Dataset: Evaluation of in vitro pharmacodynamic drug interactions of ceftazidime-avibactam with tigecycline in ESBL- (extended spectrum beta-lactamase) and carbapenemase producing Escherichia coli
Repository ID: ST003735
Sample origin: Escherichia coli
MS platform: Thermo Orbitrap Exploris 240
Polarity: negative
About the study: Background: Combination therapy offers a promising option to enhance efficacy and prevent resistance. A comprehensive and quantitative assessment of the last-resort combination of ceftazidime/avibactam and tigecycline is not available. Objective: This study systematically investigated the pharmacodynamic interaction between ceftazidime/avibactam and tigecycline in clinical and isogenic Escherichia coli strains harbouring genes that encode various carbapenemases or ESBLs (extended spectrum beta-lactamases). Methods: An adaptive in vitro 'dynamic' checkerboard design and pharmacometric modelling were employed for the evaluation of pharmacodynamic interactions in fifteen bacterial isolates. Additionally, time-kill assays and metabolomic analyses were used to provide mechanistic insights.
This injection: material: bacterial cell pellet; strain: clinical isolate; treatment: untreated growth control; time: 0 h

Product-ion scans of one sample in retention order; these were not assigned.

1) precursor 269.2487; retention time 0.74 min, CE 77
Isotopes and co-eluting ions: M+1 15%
72.9930 1, 269.2488 100

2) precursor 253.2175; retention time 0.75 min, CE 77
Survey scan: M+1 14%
253.1477 1, 253.2176 100

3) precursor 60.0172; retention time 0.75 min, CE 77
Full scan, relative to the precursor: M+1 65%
59.9854 1, 60.0173 100

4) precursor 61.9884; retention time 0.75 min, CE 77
45.9935 8, 61.9885 100

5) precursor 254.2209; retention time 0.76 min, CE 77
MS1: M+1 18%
254.1299 1, 254.1517 1, 254.1664 1, 254.2209 100, 254.2910 1

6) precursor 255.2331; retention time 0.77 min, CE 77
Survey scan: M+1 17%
255.1410 1, 255.2331 100, 255.3025 1

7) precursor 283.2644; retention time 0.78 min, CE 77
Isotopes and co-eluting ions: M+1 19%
283.2645 100, 283.3466 1

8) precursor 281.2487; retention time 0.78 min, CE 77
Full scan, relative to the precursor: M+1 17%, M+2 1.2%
281.1833 1, 281.2489 100, 281.3306 1

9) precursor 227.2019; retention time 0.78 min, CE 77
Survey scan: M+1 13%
227.2019 100, 227.2619 1

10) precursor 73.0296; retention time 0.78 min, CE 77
54.8909 1, 73.0296 100

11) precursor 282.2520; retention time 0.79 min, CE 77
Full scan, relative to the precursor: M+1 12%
282.1705 1, 282.2523 100

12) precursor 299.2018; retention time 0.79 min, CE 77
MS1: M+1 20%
57.0347 1, 79.9578 2, 81.9533 4, 117.9661 1, 119.0506 2, 152.9667 1, 183.0149 1, 184.0154 1, 185.0071 5, 186.0153 1, 242.1821 1, 253.2533 2, 264.7680 1, 299.2026 100

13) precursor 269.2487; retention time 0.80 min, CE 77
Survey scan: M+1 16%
181.1610 1, 269.2486 100

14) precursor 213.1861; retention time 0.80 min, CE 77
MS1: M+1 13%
133.9489 1, 213.1862 100

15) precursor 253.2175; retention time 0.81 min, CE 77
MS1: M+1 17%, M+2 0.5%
253.1479 1, 253.2176 100

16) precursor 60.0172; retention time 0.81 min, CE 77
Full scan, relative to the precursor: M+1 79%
59.9854 1, 60.0173 100

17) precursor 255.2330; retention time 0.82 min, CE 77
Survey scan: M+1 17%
255.2332 100, 255.3033 1

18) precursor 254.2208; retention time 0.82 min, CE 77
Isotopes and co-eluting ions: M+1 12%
254.1516 1, 254.2210 100

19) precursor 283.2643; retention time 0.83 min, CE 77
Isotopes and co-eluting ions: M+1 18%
283.1857 1, 283.1980 1, 283.2644 100

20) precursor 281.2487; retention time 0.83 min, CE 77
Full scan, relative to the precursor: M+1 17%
281.1670 1, 281.2488 100

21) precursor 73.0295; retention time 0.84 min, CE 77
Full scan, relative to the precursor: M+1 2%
73.0296 100

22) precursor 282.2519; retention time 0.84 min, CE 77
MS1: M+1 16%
134.0368 1, 160.8271 1, 191.1078 1, 282.2522 100

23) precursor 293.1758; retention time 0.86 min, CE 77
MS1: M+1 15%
71.0139 7, 96.9602 4, 136.0895 16, 192.1158 20, 193.1599 43, 218.0945 2, 220.1471 55, 221.1549 100, 236.1056 57, 249.1862 12, 293.1772 7

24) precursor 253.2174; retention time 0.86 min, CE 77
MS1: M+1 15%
209.1555 1, 253.2174 100

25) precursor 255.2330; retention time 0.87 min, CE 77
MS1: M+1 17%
255.1648 1, 255.2331 100

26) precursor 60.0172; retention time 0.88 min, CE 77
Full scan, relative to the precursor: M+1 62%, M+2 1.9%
59.0139 1, 60.0173 100

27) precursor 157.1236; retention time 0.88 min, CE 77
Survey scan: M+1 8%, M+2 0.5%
59.0141 1, 157.1237 100

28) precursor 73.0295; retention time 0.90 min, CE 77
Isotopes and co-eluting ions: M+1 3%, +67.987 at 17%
73.0296 100

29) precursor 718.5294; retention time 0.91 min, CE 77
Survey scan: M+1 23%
78.9591 45, 140.0121 6, 152.9961 12, 171.0068 3, 196.0385 2, 253.2174 100, 254.2209 56, 255.2329 35, 256.2365 20, 257.2402 8, 281.2485 42, 282.2520 48, 283.2565 24

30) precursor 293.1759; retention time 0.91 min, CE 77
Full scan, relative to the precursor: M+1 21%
71.0140 4, 96.9603 4, 136.0898 4, 148.0522 2, 192.1161 7, 193.1607 13, 218.0962 2, 220.1473 47, 221.1549 100, 236.1056 70, 249.1864 6, 293.1779 8

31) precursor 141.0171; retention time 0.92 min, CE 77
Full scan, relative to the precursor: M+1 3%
59.0139 100

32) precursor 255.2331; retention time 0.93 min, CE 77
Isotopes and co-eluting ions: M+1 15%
255.1978 2, 255.2332 100

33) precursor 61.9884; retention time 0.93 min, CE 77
44.0619 1, 45.9935 7, 61.9884 100

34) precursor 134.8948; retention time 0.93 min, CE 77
99.9260 13, 132.0021 2, 134.8949 100

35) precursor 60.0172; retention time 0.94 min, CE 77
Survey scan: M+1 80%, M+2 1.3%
60.0173 100

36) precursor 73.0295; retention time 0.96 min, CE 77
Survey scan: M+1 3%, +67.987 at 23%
73.0296 100

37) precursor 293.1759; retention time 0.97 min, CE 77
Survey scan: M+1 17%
70.9744 3, 71.0141 6, 96.9598 3, 136.0897 6, 192.1164 12, 193.1599 18, 218.0960 3, 220.1470 54, 221.1549 100, 236.1055 56, 249.1865 5, 293.1772 5

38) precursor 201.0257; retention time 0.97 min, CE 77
59.0139 100, 82.5300 11, 99.2061 10, 120.8501 8, 133.1864 10

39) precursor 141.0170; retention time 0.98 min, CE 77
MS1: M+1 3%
59.0139 100

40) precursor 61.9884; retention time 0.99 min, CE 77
45.9935 8, 61.9885 100
